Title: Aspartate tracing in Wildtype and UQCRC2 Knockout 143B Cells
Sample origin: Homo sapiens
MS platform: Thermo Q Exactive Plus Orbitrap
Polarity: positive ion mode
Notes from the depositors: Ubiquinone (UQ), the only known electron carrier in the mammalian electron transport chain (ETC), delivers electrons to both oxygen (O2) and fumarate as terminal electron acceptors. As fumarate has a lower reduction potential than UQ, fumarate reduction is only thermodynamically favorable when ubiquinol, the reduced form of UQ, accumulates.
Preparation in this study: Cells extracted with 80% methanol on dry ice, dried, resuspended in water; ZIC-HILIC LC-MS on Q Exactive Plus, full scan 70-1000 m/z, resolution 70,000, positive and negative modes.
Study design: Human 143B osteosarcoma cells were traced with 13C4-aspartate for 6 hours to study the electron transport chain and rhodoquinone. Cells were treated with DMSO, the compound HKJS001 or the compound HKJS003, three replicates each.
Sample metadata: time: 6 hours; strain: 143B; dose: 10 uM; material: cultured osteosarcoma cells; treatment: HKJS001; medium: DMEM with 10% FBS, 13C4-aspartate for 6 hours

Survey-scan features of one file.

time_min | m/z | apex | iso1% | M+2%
9.53 | 271.143 | 2.3e5 | - | -
9.53 | 232.140 | 2.1e5 | - | -
9.53 | 115.964 | 1.4e5 | - | -
9.53 | 187.071 | 1.3e5 | - | -
9.53 | 164.067 | 1.1e5 | - | -
9.53 | 255.064 | 1.0e5 | - | -
9.53 | 129.139 | 6.4e4 | - | -
9.53 | 261.155 | 5.8e4 | - | -
9.53 | 200.143 | 4.1e4 | - | -
9.53 | 124.052 | 3.7e4 | - | -
9.53 | 255.231 | 3.4e4 | - | -
9.55 | 156.991 | 1.4e5 | - | -
9.55 | 289.161 | 6.7e4 | - | -
9.55 | 352.054 | 5.9e4 | - | -
9.55 | 158.986 | 5.4e4 | - | -
9.55 | 100.025 | 3.7e4 | - | -
9.55 | 192.102 | 3.3e4 | - | -
9.55 | 125.060 | 2.9e4 | - | -
9.58 | 161.980 | 5.2e4 | - | -
9.58 | 258.662 | 5.0e4 | - | -
9.58 | 429.278 | 4.2e4 | - | -
9.58 | 267.143 | 3.4e4 | - | -
9.58 | 151.086 | 2.9e4 | - | -
9.60 | 253.008 | 9.8e4 | - | -
9.60 | 235.092 | 7.7e4 | - | -
9.60 | 263.123 | 7.0e4 | - | -
9.60 | 173.156 | 3.7e4 | - | -
9.60 | 134.060 | 3.4e4 | - | -
9.60 | 132.077 | 3.3e4 | - | -
9.60 | 176.093 | 3.2e4 | - | -
9.63 | 338.076 | 1.2e5 | - | -
9.63 | 97.029 | 6.6e4 | - | -
9.63 | 207.138 | 3.7e4 | - | -
9.63 | 99.056 | 3.6e4 | - | -
9.63 | 93.070 | 3.5e4 | - | -
9.65 | 278.909 | 5.2e4 | - | -
9.65 | 282.279 | 3.9e4 | - | -
9.67 | 185.111 | 1.6e5 | - | -
9.67 | 357.933 | 1.2e5 | - | -
9.67 | 358.875 | 1.0e5 | - | -
9.67 | 456.840 | 8.8e4 | - | -
9.67 | 436.866 | 5.6e4 | - | -
9.67 | 316.894 | 4.1e4 | - | -
9.67 | 160.097 | 3.3e4 | - | -
9.70 | 90.018 | 4.5e4 | - | -
9.70 | 209.153 | 4.5e4 | - | -
9.70 | 184.133 | 4.3e4 | - | -
9.70 | 516.425 | 3.8e4 | - | -
9.70 | 173.165 | 3.0e4 | - | -
9.70 | 213.148 | 2.6e4 | - | -
9.72 | 194.154 | 4.5e4 | - | -
9.72 | 216.123 | 3.5e4 | - | -
9.75 | 414.884 | 2.3e5 | - | -
9.75 | 256.927 | 1.1e5 | - | -
9.75 | 454.815 | 4.4e4 | - | -
9.75 | 209.059 | 4.1e4 | - | -
9.75 | 280.096 | 3.5e4 | - | -
9.75 | 760.218 | 3.0e4 | - | -
9.75 | 210.149 | 2.9e4 | - | -
9.77 | 171.157 | 5.3e4 | - | -
9.77 | 654.769 | 5.3e4 | - | -
9.77 | 89.025 | 3.4e4 | - | -
9.79 | 278.994 | 2.2e5 | - | -
9.79 | 438.842 | 2.1e5 | - | -
9.79 | 134.027 | 2.0e5 | - | -
9.79 | 461.918 | 9.1e4 | - | -
9.79 | 262.073 | 7.5e4 | - | -
9.79 | 556.792 | 7.0e4 | - | -
9.79 | 160.043 | 4.8e4 | - | -
9.79 | 109.029 | 4.6e4 | - | -
9.79 | 290.145 | 4.1e4 | - | -
9.79 | 578.774 | 3.9e4 | - | -
9.79 | 148.076 | 3.8e4 | - | -
9.79 | 211.133 | 3.1e4 | - | -
9.79 | 225.185 | 2.8e4 | - | -
9.82 | 335.073 | 1.9e5 | - | -
9.82 | 280.989 | 9.6e4 | - | -
9.82 | 638.927 | 8.8e4 | - | -
9.82 | 267.064 | 6.9e4 | - | -
9.82 | 476.827 | 6.8e4 | - | -
9.82 | 433.886 | 5.6e4 | - | -
9.82 | 474.947 | 4.6e4 | - | -
9.82 | 213.184 | 4.5e4 | - | -
9.82 | 171.101 | 4.3e4 | - | -
9.82 | 214.180 | 3.7e4 | - | -
9.82 | 97.040 | 3.4e4 | - | -
9.82 | 137.025 | 3.4e4 | - | -
9.82 | 537.165 | 3.4e4 | - | -
9.82 | 274.216 | 3.2e4 | - | -
9.82 | 235.004 | 2.9e4 | - | -
9.84 | 245.056 | 1.4e5 | - | -
9.84 | 263.081 | 1.2e5 | - | -
9.84 | 184.048 | 7.6e4 | - | -
9.84 | 171.100 | 5.2e4 | - | -
9.84 | 171.005 | 4.2e4 | - | -
9.84 | 415.884 | 4.2e4 | - | -
9.84 | 308.279 | 3.8e4 | - | -
9.84 | 127.112 | 3.6e4 | - | -
9.84 | 177.091 | 3.1e4 | - | -
9.84 | 157.086 | 3.0e4 | - | -
9.84 | 262.180 | 2.9e4 | - | -
9.84 | 105.045 | 2.6e4 | - | -
9.87 | 376.971 | 1.2e5 | - | -
9.87 | 573.819 | 3.4e4 | - | -
9.87 | 233.914 | 3.2e4 | - | -
9.89 | 74.098 | 1.5e5 | - | -
9.89 | 243.026 | 4.6e4 | - | -
9.89 | 320.020 | 3.7e4 | - | -
9.89 | 201.112 | 3.6e4 | - | -
9.92 | 183.095 | 4.7e4 | - | -
9.92 | 262.139 | 3.8e4 | - | -
9.92 | 227.127 | 3.4e4 | - | -
9.92 | 352.305 | 3.3e4 | - | -
9.92 | 371.339 | 2.4e4 | - | -
9.94 | 74.099 | 6.8e4 | - | -
9.94 | 316.907 | 5.0e4 | - | -
9.96 | 276.155 | 6.5e4 | - | -
9.96 | 173.081 | 4.1e4 | - | -
9.96 | 163.123 | 3.2e4 | - | -
9.99 | 88.073 | 7.5e4 | - | -
9.99 | 278.909 | 4.3e4 | - | -
9.99 | 206.154 | 3.8e4 | - | -
9.99 | 308.072 | 3.7e4 | - | -
9.99 | 216.123 | 3.5e4 | - | -
9.99 | 125.060 | 3.1e4 | - | -
10.01 | 310.113 | 1.6e5 | - | -
10.01 | 458.383 | 4.6e4 | - | -
10.01 | 212.164 | 3.8e4 | - | -
10.01 | 304.175 | 3.5e4 | - | -
10.04 | 120.081 | 2.1e5 | - | -
10.04 | 212.086 | 1.4e5 | - | -
10.04 | 204.123 | 1.4e5 | - | -
10.04 | 168.069 | 1.3e5 | - | -
10.04 | 725.925 | 1.1e5 | - | -
10.04 | 170.093 | 6.0e4 | - | -
10.04 | 344.227 | 5.5e4 | - | -
10.04 | 101.108 | 5.2e4 | - | -
10.04 | 205.154 | 5.2e4 | - | -
10.04 | 212.108 | 4.9e4 | - | -
10.04 | 122.081 | 4.6e4 | - | -
10.04 | 249.185 | 4.3e4 | - | -
10.04 | 174.149 | 3.5e4 | - | -
10.04 | 503.891 | 3.1e4 | - | -
10.04 | 148.076 | 3.1e4 | - | -
10.04 | 236.164 | 2.9e4 | - | -
10.06 | 529.969 | 2.3e5 | 27 | 20
10.06 | 627.948 | 9.7e4 | - | -
10.06 | 273.037 | 5.0e4 | - | -
10.06 | 212.081 | 4.9e4 | - | -
10.06 | 137.060 | 4.5e4 | - | -
10.06 | 570.998 | 3.7e4 | - | -
10.06 | 227.154 | 3.4e4 | - | -
10.06 | 237.185 | 2.8e4 | - | -
10.08 | 343.959 | 6.6e4 | - | -
10.08 | 203.052 | 3.5e4 | - | -
10.11 | 205.082 | 1.5e5 | - | -
10.11 | 398.993 | 6.7e4 | - | -
10.11 | 332.185 | 3.9e4 | - | -
10.11 | 155.070 | 3.9e4 | - | -
10.11 | 159.076 | 3.7e4 | - | -
10.11 | 423.925 | 3.5e4 | - | -
10.11 | 160.097 | 3.3e4 | - | -
10.13 | 207.998 | 2.0e5 | - | -
10.13 | 403.939 | 6.0e4 | - | -
10.13 | 693.011 | 4.8e4 | - | -
10.13 | 162.022 | 4.4e4 | - | -
10.13 | 283.190 | 4.1e4 | - | -
10.13 | 263.993 | 3.9e4 | - | -
10.13 | 173.156 | 3.8e4 | - | -
10.13 | 135.117 | 3.7e4 | - | -
10.13 | 210.149 | 2.9e4 | - | -
10.16 | 301.017 | 7.7e4 | - | -
10.16 | 244.066 | 7.4e4 | - | -
10.16 | 171.143 | 4.9e4 | - | -
10.16 | 118.123 | 4.1e4 | - | -
10.16 | 151.086 | 3.7e4 | - | -
10.18 | 177.127 | 3.7e4 | - | -
10.18 | 206.139 | 3.7e4 | - | -
10.18 | 752.069 | 3.6e4 | - | -
10.18 | 143.081 | 2.7e4 | - | -
10.21 | 584.088 | 2.2e5 | 20 | -
10.21 | 589.044 | 1.2e5 | - | -
10.21 | 295.143 | 4.9e4 | - | -
10.21 | 226.180 | 4.6e4 | - | -
10.21 | 567.061 | 4.5e4 | - | -
10.21 | 176.037 | 3.9e4 | - | -
10.21 | 165.091 | 3.5e4 | - | -
10.21 | 181.059 | 2.9e4 | - | -
10.21 | 100.025 | 2.9e4 | - | -
10.23 | 422.035 | 1.7e5 | - | -
10.23 | 262.050 | 1.2e5 | - | -
10.23 | 617.947 | 8.4e4 | - | -
10.23 | 97.029 | 8.3e4 | - | -
10.23 | 618.072 | 6.8e4 | - | -
10.23 | 298.097 | 6.8e4 | - | -
10.23 | 212.081 | 5.1e4 | - | -
10.23 | 155.093 | 4.5e4 | - | -
10.23 | 612.119 | 4.3e4 | - | -
10.23 | 140.070 | 3.6e4 | - | -
10.23 | 210.112 | 3.4e4 | - | -
10.23 | 137.025 | 3.3e4 | - | -
10.23 | 97.040 | 3.2e4 | - | -
10.23 | 164.136 | 3.2e4 | - | -
10.25 | 408.019 | 8.4e4 | - | -
10.25 | 617.822 | 7.8e4 | - | -
10.25 | 267.143 | 4.3e4 | - | -
10.25 | 399.250 | 3.9e4 | - | -
10.25 | 213.048 | 3.8e4 | - | -
10.25 | 241.216 | 3.6e4 | - | -
10.25 | 399.144 | 3.5e4 | - | -
10.25 | 519.178 | 3.3e4 | - | -
10.28 | 191.066 | 2.3e5 | - | -
10.28 | 88.078 | 1.7e5 | - | -
10.28 | 426.991 | 5.8e4 | - | -
10.28 | 117.960 | 4.0e4 | - | -
10.28 | 151.112 | 3.9e4 | - | -
10.30 | 397.165 | 2.3e5 | 21 | -
10.30 | 148.076 | 4.3e4 | - | -
10.30 | 516.425 | 3.2e4 | - | -
10.30 | 93.045 | 2.7e4 | - | -
10.33 | 141.138 | 5.4e4 | - | -
10.33 | 303.047 | 5.1e4 | - | -
10.33 | 178.134 | 4.0e4 | - | -
10.33 | 429.278 | 3.7e4 | - | -
10.33 | 304.175 | 3.6e4 | - | -
10.35 | 618.197 | 7.5e4 | - | -
10.35 | 175.144 | 5.4e4 | - | -
10.35 | 364.065 | 5.0e4 | - | -
10.35 | 178.086 | 3.5e4 | - | -
10.38 | 427.095 | 1.9e5 | 23 | -
10.38 | 192.102 | 3.9e4 | - | -
10.38 | 685.202 | 3.7e4 | - | -
10.38 | 201.123 | 3.4e4 | - | -
10.38 | 135.117 | 3.2e4 | - | -
10.40 | 333.058 | 5.3e4 | - | -
10.40 | 129.070 | 5.2e4 | - | -
10.40 | 287.087 | 4.3e4 | - | -
10.40 | 140.082 | 3.0e4 | - | -
10.40 | 391.284 | 2.5e4 | - | -
10.42 | 144.048 | 1.8e5 | - | -
10.42 | 283.018 | 7.9e4 | - | -
10.42 | 484.276 | 5.4e4 | - | -
10.42 | 177.050 | 5.2e4 | - | -
10.42 | 207.005 | 4.8e4 | - | -
10.42 | 147.984 | 3.9e4 | - | -
10.42 | 335.278 | 3.8e4 | - | -
10.42 | 126.128 | 3.3e4 | - | -
10.42 | 251.185 | 3.3e4 | - | -
10.42 | 206.190 | 3.2e4 | - | -
10.42 | 158.045 | 2.7e4 | - | -
10.45 | 327.079 | 2.1e5 | - | -
10.45 | 124.041 | 9.3e4 | - | -
10.45 | 127.039 | 7.7e4 | - | -
10.45 | 343.053 | 7.3e4 | - | -
10.45 | 404.202 | 4.4e4 | - | -
10.45 | 358.875 | 4.3e4 | - | -
10.45 | 201.112 | 4.2e4 | - | -
10.45 | 225.015 | 4.0e4 | - | -
10.45 | 165.091 | 3.7e4 | - | -
10.45 | 261.037 | 3.7e4 | - | -
10.45 | 173.165 | 3.6e4 | - | -
10.45 | 219.174 | 3.0e4 | - | -
10.45 | 160.116 | 2.9e4 | - | -
10.45 | 89.025 | 2.7e4 | - | -
10.47 | 185.111 | 1.6e5 | - | -
10.47 | 243.185 | 8.3e4 | - | -
10.47 | 188.107 | 4.7e4 | - | -
10.47 | 399.889 | 3.5e4 | - | -
10.47 | 216.123 | 3.3e4 | - | -
10.50 | 706.080 | 5.2e4 | - | -
10.50 | 299.085 | 5.1e4 | - | -
10.50 | 243.026 | 4.6e4 | - | -
10.50 | 241.216 | 2.6e4 | - | -
10.52 | 171.100 | 5.4e4 | - | -
10.52 | 281.938 | 5.0e4 | - | -
10.52 | 380.857 | 4.0e4 | - | -
10.52 | 200.128 | 2.7e4 | - | -
10.55 | 617.821 | 5.2e4 | - | -
10.57 | 280.113 | 4.3e4 | - | -
10.57 | 198.128 | 3.3e4 | - | -
10.57 | 111.081 | 3.2e4 | - | -
10.57 | 227.200 | 3.1e4 | - | -
10.59 | 278.909 | 5.1e4 | - | -
10.59 | 428.036 | 4.4e4 | - | -
10.59 | 115.131 | 3.6e4 | - | -
10.59 | 685.202 | 3.5e4 | - | -
10.59 | 173.156 | 3.0e4 | - | -
10.59 | 99.092 | 2.5e4 | - | -
10.62 | 142.948 | 1.6e5 | - | -
10.62 | 436.865 | 5.2e4 | - | -
10.62 | 185.117 | 2.7e4 | - | -
10.64 | 379.915 | 4.3e4 | - | -
10.64 | 88.080 | 4.0e4 | - | -
10.64 | 164.930 | 3.5e4 | - | -
10.64 | 101.108 | 3.0e4 | - | -
10.67 | 300.983 | 8.3e4 | - | -
10.69 | 259.957 | 1.4e5 | - | -
10.69 | 105.954 | 6.8e4 | - | -
10.69 | 300.891 | 4.4e4 | - | -
10.69 | 126.128 | 4.1e4 | - | -
10.72 | 330.072 | 1.8e5 | - | -
10.72 | 340.080 | 7.2e4 | - | -
10.72 | 204.007 | 5.1e4 | - | -
10.72 | 287.241 | 3.7e4 | - | -
10.72 | 162.091 | 3.7e4 | - | -
10.72 | 173.074 | 2.9e4 | - | -
10.74 | 164.136 | 3.6e4 | - | -
10.74 | 200.128 | 3.4e4 | - | -
10.76 | 171.143 | 6.7e4 | - | -
10.76 | 319.923 | 4.1e4 | - | -
10.76 | 280.983 | 3.4e4 | - | -
10.76 | 201.123 | 3.4e4 | - | -
10.76 | 164.115 | 3.0e4 | - | -
10.76 | 207.138 | 2.8e4 | - | -
10.79 | 160.097 | 3.9e4 | - | -
10.79 | 420.331 | 3.7e4 | - | -
10.79 | 148.076 | 3.5e4 | - | -
10.79 | 206.154 | 3.3e4 | - | -
10.79 | 115.131 | 2.9e4 | - | -
10.81 | 235.913 | 6.0e4 | - | -
10.81 | 399.250 | 3.6e4 | - | -
10.81 | 346.046 | 3.5e4 | - | -
10.81 | 137.025 | 3.3e4 | - | -
10.81 | 179.106 | 2.8e4 | - | -
10.84 | 307.083 | 1.8e5 | 40 | -
10.84 | 188.176 | 1.0e5 | - | -
10.84 | 271.143 | 8.8e4 | - | -
10.84 | 616.167 | 8.4e4 | - | -
10.84 | 238.038 | 6.3e4 | - | -
10.84 | 215.128 | 4.6e4 | - | -
10.84 | 418.379 | 3.5e4 | - | -
10.84 | 111.081 | 3.3e4 | - | -
10.86 | 134.117 | 5.2e4 | - | -
10.86 | 651.113 | 4.4e4 | - | -
10.86 | 399.144 | 4.3e4 | - | -
10.86 | 187.107 | 3.6e4 | - | -
10.86 | 197.117 | 3.4e4 | - | -
10.89 | 233.914 | 6.4e4 | - | -
10.89 | 295.226 | 3.9e4 | - | -
10.89 | 214.180 | 3.7e4 | - | -
10.89 | 733.103 | 3.6e4 | - | -
10.89 | 192.102 | 3.3e4 | - | -
10.91 | 669.078 | 2.0e5 | 48 | 66
10.91 | 519.178 | 5.1e4 | - | -
10.91 | 134.060 | 4.6e4 | - | -
10.91 | 484.116 | 4.3e4 | - | -
10.91 | 196.118 | 3.9e4 | - | -
10.91 | 274.216 | 3.9e4 | - | -
10.91 | 139.086 | 3.7e4 | - | -
10.91 | 241.216 | 3.2e4 | - | -
10.91 | 97.040 | 3.2e4 | - | -
10.91 | 612.181 | 2.8e4 | - | -
10.91 | 278.106 | 2.6e4 | - | -
10.93 | 259.092 | 1.7e5 | - | -
10.93 | 352.305 | 4.1e4 | - | -
10.93 | 212.078 | 2.9e4 | - | -
10.96 | 181.059 | 3.3e4 | - | -
10.98 | 283.263 | 3.9e4 | - | -
10.98 | 429.278 | 3.8e4 | - | -
10.98 | 99.056 | 3.3e4 | - | -
11.01 | 335.279 | 3.8e4 | - | -
11.01 | 227.127 | 3.6e4 | - | -
11.01 | 225.148 | 2.6e4 | - | -
11.03 | 141.102 | 3.6e4 | - | -
11.03 | 173.156 | 3.4e4 | - | -
11.03 | 184.133 | 2.9e4 | - | -
11.06 | 263.087 | 1.5e5 | - | -
11.06 | 271.053 | 1.1e5 | - | -
11.06 | 506.942 | 9.1e4 | - | -
11.06 | 388.253 | 2.7e4 | - | -
11.08 | 245.076 | 1.5e5 | - | -
11.08 | 124.041 | 1.3e5 | - | -
11.08 | 213.112 | 5.1e4 | - | -
11.08 | 444.031 | 4.8e4 | - | -
11.08 | 147.984 | 4.7e4 | - | -
11.08 | 216.123 | 4.1e4 | - | -
11.08 | 308.279 | 3.9e4 | - | -
11.08 | 604.921 | 3.2e4 | - | -
11.10 | 145.985 | 9.0e4 | - | -
11.10 | 502.002 | 8.5e4 | - | -
11.10 | 231.061 | 4.8e4 | - | -
11.10 | 151.086 | 4.1e4 | - | -
11.10 | 259.021 | 3.5e4 | - | -
11.10 | 487.984 | 3.3e4 | - | -
11.10 | 270.242 | 2.5e4 | - | -
11.13 | 253.085 | 7.8e4 | - | -
11.13 | 122.097 | 4.8e4 | - | -
11.13 | 121.028 | 4.2e4 | - | -
11.13 | 506.958 | 3.4e4 | - | -
11.13 | 91.095 | 3.2e4 | - | -
11.13 | 173.074 | 2.8e4 | - | -
11.13 | 140.070 | 2.7e4 | - | -
11.15 | 183.095 | 5.0e4 | - | -
11.15 | 223.169 | 4.9e4 | - | -
11.15 | 109.065 | 4.7e4 | - | -
11.15 | 316.284 | 3.8e4 | - | -
11.15 | 143.118 | 3.4e4 | - | -
11.15 | 134.045 | 2.9e4 | - | -
11.18 | 391.283 | 3.3e4 | - | -
11.18 | 225.185 | 3.2e4 | - | -
